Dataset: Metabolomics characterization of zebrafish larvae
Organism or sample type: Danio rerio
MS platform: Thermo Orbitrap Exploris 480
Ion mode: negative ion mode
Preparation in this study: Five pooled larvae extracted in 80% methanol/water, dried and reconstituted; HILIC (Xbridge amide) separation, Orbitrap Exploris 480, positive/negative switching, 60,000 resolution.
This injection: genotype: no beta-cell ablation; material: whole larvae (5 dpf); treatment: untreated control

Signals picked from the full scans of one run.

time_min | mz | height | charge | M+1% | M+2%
2.82 | 238.076 | 4.0e5 | - | - | -
2.82 | 378.168 | 3.0e5 | - | - | -
2.82 | 406.154 | 2.5e5 | - | - | -
2.82 | 257.140 | 2.4e5 | - | - | -
2.82 | 200.056 | 2.3e5 | - | - | -
2.82 | 271.155 | 1.6e5 | - | - | -
2.82 | 233.030 | 1.5e5 | - | - | -
2.82 | 241.073 | 1.5e5 | - | - | -
2.82 | 297.058 | 1.4e5 | - | - | -
2.82 | 201.077 | 1.2e5 | - | - | -
2.82 | 378.069 | 1.2e5 | - | - | -
2.82 | 263.150 | 7.9e4 | - | - | -
2.82 | 683.249 | 6.7e4 | - | - | -
2.83 | 288.055 | 6.9e5 | 1 | 12 | -
2.83 | 255.078 | 5.1e5 | - | - | -
2.83 | 517.211 | 5.1e5 | 1 | 31 | -
2.83 | 251.059 | 4.8e5 | - | - | -
2.83 | 217.108 | 4.4e5 | 1 | 11 | -
2.83 | 193.035 | 4.2e5 | - | - | -
2.83 | 343.150 | 3.8e5 | 2 | 30 | -
2.83 | 297.088 | 3.0e5 | - | - | -
2.83 | 319.140 | 2.4e5 | - | - | -
2.83 | 200.104 | 1.8e5 | - | - | -
2.83 | 215.129 | 1.6e5 | - | - | -
2.83 | 169.087 | 1.6e5 | - | - | -
2.83 | 444.123 | 1.5e5 | - | - | -
2.83 | 125.900 | 1.4e5 | - | - | -
2.83 | 214.833 | 1.4e5 | - | - | -
2.83 | 248.060 | 1.3e5 | - | - | -
2.83 | 413.182 | 1.3e5 | - | - | -
2.83 | 280.119 | 1.3e5 | - | - | -
2.83 | 286.204 | 1.2e5 | - | - | -
2.83 | 312.629 | 1.2e5 | - | - | -
2.83 | 447.260 | 1.1e5 | - | - | -
2.83 | 301.130 | 1.0e5 | - | - | -
2.83 | 489.082 | 9.9e4 | - | - | -
2.83 | 591.353 | 9.1e4 | - | - | -
2.83 | 203.129 | 9.0e4 | - | - | -
2.83 | 237.088 | 7.9e4 | - | - | -
2.83 | 405.213 | 7.7e4 | - | - | -
2.83 | 313.159 | 7.5e4 | - | - | -
2.83 | 216.830 | 7.3e4 | - | - | -
2.83 | 189.528 | 6.9e4 | - | - | -
2.83 | 225.077 | 6.5e4 | - | - | -
2.83 | 146.908 | 6.3e4 | - | - | -
2.83 | 593.369 | 6.2e4 | - | - | -
2.83 | 287.114 | 5.9e4 | - | - | -
2.85 | 286.003 | 3.2e5 | - | - | -
2.85 | 113.024 | 3.0e5 | - | - | -
2.85 | 271.039 | 2.7e5 | - | - | -
2.85 | 342.141 | 2.0e5 | - | - | -
2.85 | 228.084 | 1.7e5 | - | - | -
2.85 | 322.123 | 1.6e5 | - | - | -
2.85 | 201.113 | 1.5e5 | - | - | -
2.85 | 245.103 | 1.5e5 | - | - | -
2.85 | 296.096 | 1.5e5 | - | - | -
2.85 | 212.835 | 1.3e5 | - | - | -
2.85 | 233.103 | 1.2e5 | - | - | -
2.85 | 223.798 | 9.8e4 | - | - | -
2.85 | 231.160 | 7.9e4 | - | - | -
2.85 | 127.040 | 7.8e4 | - | - | -
2.85 | 128.018 | 6.8e4 | - | - | -
2.85 | 311.114 | 6.2e4 | - | - | -
2.85 | 445.244 | 6.2e4 | - | - | -
2.85 | 811.531 | 6.0e4 | - | - | -
2.86 | 359.092 | 6.7e5 | 1 | 18 | -
2.86 | 503.196 | 5.9e5 | - | - | -
2.86 | 529.786 | 4.7e5 | - | - | -
2.86 | 97.030 | 4.7e5 | - | - | -
2.86 | 157.051 | 2.7e5 | - | - | -
2.86 | 282.081 | 2.1e5 | - | - | -
2.86 | 259.119 | 1.0e5 | - | - | -
2.86 | 389.030 | 9.8e4 | - | - | -
2.86 | 252.091 | 9.6e4 | - | - | -
2.87 | 276.074 | 6.1e5 | - | - | -
2.87 | 206.082 | 5.5e5 | - | - | -
2.87 | 192.067 | 2.9e5 | - | - | -
2.87 | 529.285 | 2.6e5 | - | - | -
2.87 | 301.636 | 2.2e5 | - | - | -
2.87 | 204.104 | 2.1e5 | - | - | -
2.87 | 75.009 | 2.0e5 | - | - | -
2.87 | 187.098 | 2.0e5 | - | - | -
2.87 | 230.013 | 2.0e5 | - | - | -
2.87 | 267.056 | 2.0e5 | - | - | -
2.87 | 319.176 | 1.8e5 | - | - | -
2.87 | 358.670 | 1.8e5 | 2 | 62 | -
2.87 | 375.142 | 1.6e5 | - | - | -
2.87 | 202.108 | 1.6e5 | - | - | -
2.87 | 103.004 | 1.6e5 | - | - | -
2.87 | 554.288 | 1.5e5 | - | - | -
2.87 | 239.093 | 1.5e5 | - | - | -
2.87 | 291.145 | 9.6e4 | - | - | -
2.87 | 589.338 | 9.6e4 | - | - | -
2.87 | 220.065 | 9.4e4 | - | - | -
2.87 | 313.119 | 9.2e4 | - | - | -
2.87 | 189.113 | 8.9e4 | - | - | -
2.87 | 480.273 | 8.5e4 | - | - | -
2.87 | 595.385 | 7.8e4 | - | - | -
2.87 | 403.140 | 7.7e4 | - | - | -
2.87 | 310.133 | 7.3e4 | - | - | -
2.87 | 169.051 | 6.7e4 | - | - | -
2.88 | 211.098 | 7.0e5 | 1 | 13 | -
2.88 | 282.946 | 6.8e5 | - | - | -
2.88 | 188.083 | 6.7e5 | - | - | -
2.88 | 85.030 | 6.3e5 | - | - | -
2.88 | 284.944 | 6.1e5 | - | - | -
2.88 | 514.285 | 5.6e5 | 1 | 29 | -
2.88 | 308.117 | 3.7e5 | - | - | -
2.88 | 171.066 | 3.4e5 | - | - | -
2.88 | 489.180 | 3.4e5 | 1 | 31 | -
2.88 | 266.016 | 2.5e5 | - | - | -
2.88 | 389.054 | 2.2e5 | - | - | -
2.88 | 160.025 | 1.8e5 | - | - | -
2.88 | 327.233 | 1.7e5 | - | - | -
2.88 | 403.197 | 1.3e5 | - | - | -
2.88 | 526.257 | 1.1e5 | - | - | -
2.88 | 167.108 | 1.0e5 | - | - | -
2.88 | 180.034 | 1.0e5 | - | - | -
2.88 | 215.050 | 9.0e4 | - | - | -
2.88 | 307.031 | 8.4e4 | - | - | -
2.88 | 389.182 | 7.0e4 | - | - | -
2.88 | 137.024 | 6.8e4 | - | - | -
2.89 | 561.331 | 6.7e5 | 1 | 31 | -
2.89 | 537.331 | 5.6e5 | 1 | 27 | -
2.89 | 643.289 | 5.2e5 | 1 | 42 | 22
2.89 | 599.320 | 5.2e5 | - | - | -
2.89 | 266.103 | 5.2e5 | 1 | 17 | -
2.89 | 493.245 | 3.8e5 | 1 | 49 | -
2.89 | 571.289 | 3.3e5 | - | - | -
2.89 | 597.304 | 3.0e5 | - | - | -
2.89 | 356.098 | 2.9e5 | - | - | -
2.89 | 632.347 | 2.8e5 | 1 | 38 | -
2.89 | 522.284 | 2.8e5 | 1 | 27 | -
2.89 | 595.289 | 2.6e5 | - | - | -
2.89 | 475.164 | 2.6e5 | 1 | 28 | -
2.89 | 535.315 | 2.1e5 | - | - | -
2.89 | 261.134 | 2.0e5 | - | - | -
2.89 | 607.349 | 2.0e5 | 1 | 52 | -
2.89 | 459.141 | 2.0e5 | - | - | -
2.89 | 276.628 | 1.9e5 | - | - | -
2.89 | 163.025 | 1.8e5 | - | - | -
2.89 | 283.636 | 1.5e5 | - | - | -
2.89 | 554.346 | 1.4e5 | - | - | -
2.89 | 452.278 | 1.4e5 | - | - | -
2.89 | 206.046 | 1.3e5 | - | - | -
2.89 | 306.055 | 1.3e5 | - | - | -
2.89 | 487.082 | 1.3e5 | - | - | -
2.89 | 177.040 | 1.3e5 | - | - | -
2.89 | 345.165 | 1.3e5 | - | - | -
2.89 | 344.157 | 1.3e5 | - | - | -
2.89 | 162.023 | 1.2e5 | - | - | -
2.89 | 290.644 | 1.1e5 | - | - | -
2.89 | 476.278 | 1.1e5 | - | - | -
2.89 | 213.077 | 1.0e5 | - | - | -
2.89 | 384.287 | 1.0e5 | - | - | -
2.89 | 510.283 | 9.3e4 | - | - | -
2.89 | 559.315 | 9.2e4 | - | - | -
2.89 | 436.283 | 8.8e4 | - | - | -
2.89 | 878.497 | 8.6e4 | 1 | 66 | -
2.89 | 509.299 | 8.6e4 | - | - | -
2.89 | 806.497 | 8.2e4 | - | - | -
2.89 | 390.170 | 7.2e4 | - | - | -
2.90 | 461.114 | 4.8e5 | 1 | 26 | -
2.90 | 586.314 | 3.8e5 | 1 | 41 | -
2.90 | 95.025 | 3.3e5 | - | - | -
2.90 | 563.347 | 2.9e5 | - | - | -
2.90 | 352.155 | 2.8e5 | 2 | 37 | -
2.90 | 564.328 | 2.7e5 | 1 | 33 | -
2.90 | 446.139 | 2.6e5 | - | - | -
2.90 | 540.331 | 2.6e5 | 1 | 23 | -
2.90 | 578.346 | 2.0e5 | - | - | -
2.90 | 257.049 | 1.9e5 | - | - | -
2.90 | 459.098 | 1.8e5 | - | - | -
2.90 | 407.218 | 1.4e5 | - | - | -
2.90 | 745.383 | 1.3e5 | - | - | -
2.90 | 566.347 | 1.3e5 | - | - | -
2.90 | 158.082 | 1.2e5 | - | - | -
2.90 | 432.678 | 1.2e5 | - | - | -
2.90 | 882.522 | 1.1e5 | - | - | -
2.90 | 602.302 | 1.1e5 | - | - | -
2.90 | 591.317 | 1.1e5 | - | - | -
2.90 | 543.244 | 1.1e5 | - | - | -
2.90 | 415.263 | 1.1e5 | - | - | -
2.90 | 494.756 | 1.0e5 | - | - | -
2.90 | 102.020 | 1.0e5 | - | - | -
2.90 | 538.314 | 8.4e4 | - | - | -
2.90 | 121.016 | 6.5e4 | - | - | -
2.90 | 279.233 | 6.3e4 | - | - | -
2.91 | 480.239 | 6.2e5 | 2 | 56 | -
2.91 | 467.231 | 4.5e5 | 2 | 49 | -
2.91 | 386.146 | 3.7e5 | 1 | 17 | -
2.91 | 611.379 | 1.4e5 | 1 | 54 | -
2.91 | 741.902 | 1.1e5 | 2 | 105 | -
2.91 | 605.333 | 1.0e5 | - | - | -
2.91 | 787.532 | 9.5e4 | - | - | -
2.91 | 230.071 | 9.1e4 | - | - | -
2.92 | 372.130 | 6.6e5 | 1 | 16 | -
2.92 | 760.513 | 3.8e5 | 1 | 54 | -
2.92 | 468.238 | 2.9e5 | 2 | 42 | -
2.92 | 90.019 | 2.2e5 | - | - | -
2.92 | 720.897 | 1.4e5 | 2 | 78 | -
2.92 | 493.749 | 1.1e5 | - | - | -
2.92 | 474.239 | 7.8e4 | - | - | -
2.92 | 106.986 | 6.5e4 | - | - | -
2.94 | 170.021 | 4.0e5 | - | - | -
2.94 | 364.098 | 8.5e4 | - | - | -
2.94 | 673.481 | 7.6e4 | - | - | -
2.94 | 224.056 | 7.3e4 | - | - | -
2.95 | 837.545 | 5.1e5 | - | - | -
2.95 | 887.557 | 4.6e5 | 1 | 26 | -
2.95 | 134.061 | 3.0e5 | 1 | 13 | -
2.95 | 278.090 | 2.4e5 | - | - | -
2.95 | 87.009 | 2.3e5 | - | - | -
2.95 | 343.206 | 2.3e5 | 1 | 16 | -
2.95 | 848.544 | 1.9e5 | - | - | -
2.95 | 246.038 | 1.4e5 | - | - | -
2.95 | 280.086 | 1.1e5 | - | - | -
2.95 | 357.110 | 1.0e5 | - | - | -
2.95 | 214.028 | 9.4e4 | - | - | -
2.95 | 98.396 | 7.1e4 | - | - | -
2.95 | 746.525 | 7.0e4 | - | - | -
2.95 | 184.036 | 6.3e4 | - | - | -
2.95 | 302.034 | 5.9e4 | - | - | -
2.96 | 362.101 | 2.9e5 | - | - | -
2.96 | 96.970 | 2.1e5 | - | - | -
2.96 | 172.098 | 2.0e5 | - | - | -
2.96 | 200.129 | 1.2e5 | - | - | -
2.97 | 332.045 | 7.3e5 | 1 | 12 | 4
2.97 | 87.045 | 2.1e5 | - | - | -
2.97 | 109.986 | 1.4e5 | - | - | -
2.97 | 321.047 | 6.0e4 | - | - | -
2.98 | 270.008 | 9.0e4 | - | - | -
2.98 | 119.017 | 6.3e4 | - | - | -
2.98 | 643.089 | 6.1e4 | - | - | -
2.99 | 181.122 | 1.2e5 | - | - | -
3.00 | 141.020 | 2.9e5 | - | - | -
3.02 | 178.043 | 6.4e4 | - | - | -
3.05 | 119.035 | 1.5e5 | - | - | -
3.05 | 117.929 | 1.1e5 | - | - | -
3.05 | 159.066 | 1.0e5 | - | - | -
3.05 | 100.934 | 9.2e4 | - | - | -
3.05 | 203.092 | 6.7e4 | - | - | -
3.06 | 273.128 | 6.2e5 | 1 | 15 | 6
3.06 | 117.056 | 5.1e5 | - | - | -
3.06 | 744.518 | 5.0e5 | 1 | 44 | -
3.06 | 861.549 | 3.3e5 | - | - | -
3.06 | 224.060 | 2.2e5 | - | - | -
3.06 | 786.529 | 1.8e5 | - | - | -
3.06 | 849.548 | 1.2e5 | - | - | -
3.06 | 248.005 | 1.0e5 | - | - | -
3.06 | 144.923 | 9.2e4 | - | - | -
3.06 | 201.088 | 6.4e4 | - | - | -
3.07 | 215.020 | 4.2e5 | - | - | -
3.07 | 288.929 | 9.8e4 | - | - | -
3.08 | 94.981 | 4.6e5 | - | - | -
3.08 | 277.156 | 2.3e5 | 1 | 20 | -
3.10 | 85.030 | 4.4e5 | - | - | -
3.10 | 286.003 | 1.6e5 | - | - | -
3.10 | 229.029 | 7.6e4 | - | - | -
3.11 | 87.009 | 6.2e5 | - | - | -
3.11 | 284.935 | 8.1e4 | - | - | -
3.15 | 117.046 | 2.2e5 | - | - | -
3.15 | 371.044 | 6.4e4 | - | - | -
3.16 | 308.062 | 1.1e5 | - | - | -
3.16 | 103.015 | 1.0e5 | - | - | -
3.16 | 179.038 | 8.5e4 | - | - | -
3.17 | 256.236 | 6.7e4 | - | - | -
3.19 | 164.035 | 1.3e5 | - | - | -
3.19 | 173.082 | 8.8e4 | - | - | -
3.19 | 730.466 | 7.1e4 | - | - | -
3.20 | 421.081 | 7.9e4 | - | - | -
3.21 | 85.030 | 4.6e5 | - | - | -
3.21 | 129.056 | 1.1e5 | - | - | -
3.22 | 160.935 | 7.7e4 | - | - | -
3.23 | 862.558 | 3.8e5 | 1 | 63 | -
3.23 | 829.608 | 1.7e5 | - | - | -
3.23 | 838.554 | 1.4e5 | - | - | -
3.23 | 274.039 | 1.4e5 | - | - | -
3.23 | 305.052 | 7.1e4 | - | - | -
3.23 | 301.004 | 5.9e4 | - | - | -
3.23 | 899.564 | 5.8e4 | - | - | -
3.24 | 280.997 | 5.0e5 | 1 | 11 | -
3.24 | 284.992 | 1.7e5 | - | - | -
3.24 | 832.607 | 8.2e4 | 1 | 61 | -
3.25 | 325.311 | 9.3e4 | - | - | -
3.27 | 194.906 | 1.8e5 | - | - | -
3.28 | 315.003 | 1.3e5 | - | - | -
3.29 | 313.024 | 3.0e5 | - | - | -
3.29 | 320.956 | 8.4e4 | - | - | -
3.32 | 321.083 | 7.6e4 | - | - | -
3.33 | 137.986 | 8.6e4 | - | - | -
3.33 | 188.952 | 6.0e4 | - | - | -
3.35 | 117.056 | 7.5e5 | 1 | 7 | -
3.35 | 331.034 | 6.1e5 | - | - | -
3.35 | 106.041 | 2.1e5 | - | - | -
3.35 | 137.044 | 7.0e4 | - | - | -
3.35 | 317.019 | 6.9e4 | - | - | -
3.35 | 403.070 | 6.8e4 | - | - | -
3.35 | 335.098 | 6.6e4 | - | - | -
3.35 | 134.036 | 6.2e4 | - | - | -
3.36 | 172.958 | 1.3e5 | - | - | -
3.36 | 232.925 | 6.0e4 | - | - | -
3.37 | 280.031 | 1.9e5 | - | - | -
3.38 | 85.030 | 4.8e5 | - | - | -
3.38 | 204.124 | 2.6e5 | 1 | 15 | -
3.38 | 298.042 | 1.1e5 | - | - | -
3.38 | 248.060 | 6.7e4 | - | - | -
3.38 | 228.945 | 6.5e4 | - | - | -
3.39 | 348.076 | 1.7e5 | - | - | -
3.39 | 165.023 | 1.1e5 | - | - | -
3.39 | 864.569 | 1.0e5 | - | - | -
3.39 | 352.013 | 9.6e4 | - | - | -
3.39 | 149.995 | 5.9e4 | - | - | -
3.40 | 132.047 | 2.9e5 | - | - | -
3.40 | 789.548 | 2.5e5 | 1 | 28 | -
3.40 | 775.550 | 2.0e5 | 1 | 47 | 18
3.40 | 626.346 | 1.3e5 | - | - | -
3.40 | 436.092 | 9.7e4 | - | - | -
3.40 | 830.611 | 8.5e4 | - | - | -
3.40 | 774.492 | 6.5e4 | - | - | -
3.42 | 88.004 | 4.0e5 | - | - | -
3.45 | 99.009 | 4.3e5 | - | - | -
3.45 | 612.330 | 2.9e5 | 1 | 36 | 19
3.46 | 95.025 | 2.8e5 | - | - | -
3.48 | 311.296 | 2.9e5 | - | - | -
3.48 | 199.025 | 2.3e5 | - | - | -
3.48 | 867.529 | 9.3e4 | - | - | -
3.49 | 116.929 | 6.0e5 | - | - | -
3.49 | 609.331 | 4.9e5 | 1 | 40 | 14
3.49 | 566.346 | 2.1e5 | 1 | 32 | -
3.49 | 138.067 | 1.5e5 | - | - | -
3.49 | 153.869 | 1.5e5 | - | - | -
3.49 | 580.362 | 1.3e5 | - | - | -
3.49 | 155.866 | 1.1e5 | - | - | -
3.49 | 470.130 | 6.4e4 | - | - | -
3.49 | 155.035 | 6.1e4 | - | - | -
3.50 | 563.347 | 4.2e5 | - | - | -
3.52 | 103.015 | 8.3e4 | - | - | -
3.52 | 583.315 | 6.5e4 | - | - | -
3.53 | 88.004 | 4.3e5 | - | - | -
3.54 | 216.024 | 6.7e4 | - | - | -
3.54 | 157.014 | 5.9e4 | - | - | -
3.55 | 99.009 | 7.0e5 | - | - | -
3.55 | 273.020 | 5.6e5 | 1 | 12 | -
3.55 | 130.957 | 3.4e5 | - | - | -
3.55 | 240.101 | 2.0e5 | - | - | -
3.55 | 221.030 | 1.4e5 | - | - | -
3.55 | 564.351 | 1.4e5 | - | - | -
3.55 | 117.019 | 1.4e5 | - | - | -
3.56 | 104.025 | 3.4e5 | - | - | -
3.56 | 214.028 | 1.6e5 | - | - | -
3.56 | 379.081 | 6.9e4 | - | - | -
3.57 | 197.032 | 1.3e5 | - | - | -
3.57 | 295.052 | 9.4e4 | - | - | -
3.57 | 279.039 | 7.1e4 | - | - | -
3.57 | 275.036 | 6.0e4 | - | - | -
3.58 | 605.300 | 1.2e5 | 1 | 41 | -
3.58 | 196.029 | 9.1e4 | - | - | -
3.58 | 337.311 | 8.0e4 | - | - | -
3.58 | 255.016 | 6.7e4 | - | - | -
3.60 | 377.084 | 1.6e5 | - | - | -
3.60 | 823.581 | 9.4e4 | - | - | -
3.61 | 378.077 | 3.1e5 | - | - | -
3.61 | 315.075 | 7.9e4 | - | - | -
3.62 | 191.020 | 5.6e5 | - | - | -
3.62 | 117.056 | 5.1e5 | - | - | -
3.62 | 258.054 | 5.0e5 | - | - | -
3.62 | 788.545 | 4.8e5 | - | - | -
3.62 | 94.925 | 4.0e5 | - | - | -
3.62 | 135.895 | 3.4e5 | - | - | -
3.62 | 364.098 | 3.1e5 | - | - | -
3.62 | 860.500 | 2.6e5 | - | - | -
3.62 | 129.019 | 2.4e5 | - | - | -
3.62 | 132.900 | 1.7e5 | - | - | -
3.62 | 137.892 | 1.4e5 | - | - | -
3.62 | 236.981 | 1.1e5 | - | - | -
3.62 | 462.299 | 1.0e5 | - | - | -
3.62 | 824.578 | 9.5e4 | - | - | -
3.62 | 171.832 | 8.5e4 | - | - | -
3.62 | 582.334 | 8.4e4 | - | - | -
3.62 | 334.056 | 6.2e4 | - | - | -
3.62 | 514.307 | 6.2e4 | - | - | -
3.62 | 139.004 | 5.9e4 | - | - | -
3.62 | 108.902 | 5.9e4 | - | - | -
3.63 | 92.928 | 6.0e5 | - | - | -
3.63 | 220.986 | 4.2e5 | - | - | -
3.63 | 141.019 | 4.2e5 | - | - | -
3.63 | 215.129 | 4.1e5 | - | - | -
3.63 | 201.004 | 2.4e5 | - | - | -
3.63 | 218.970 | 1.8e5 | - | - | -
3.63 | 268.023 | 1.2e5 | - | - | -
3.63 | 100.934 | 1.1e5 | - | - | -
3.64 | 373.307 | 1.7e5 | - | - | -
3.64 | 167.837 | 1.3e5 | - | - | -
3.64 | 332.059 | 1.0e5 | - | - | -
3.65 | 256.988 | 2.7e5 | - | - | -
3.65 | 374.301 | 1.9e5 | 1 | 34 | -
3.66 | 576.286 | 2.3e5 | - | - | -
3.66 | 222.983 | 1.5e5 | - | - | -
3.66 | 95.014 | 8.4e4 | - | - | -
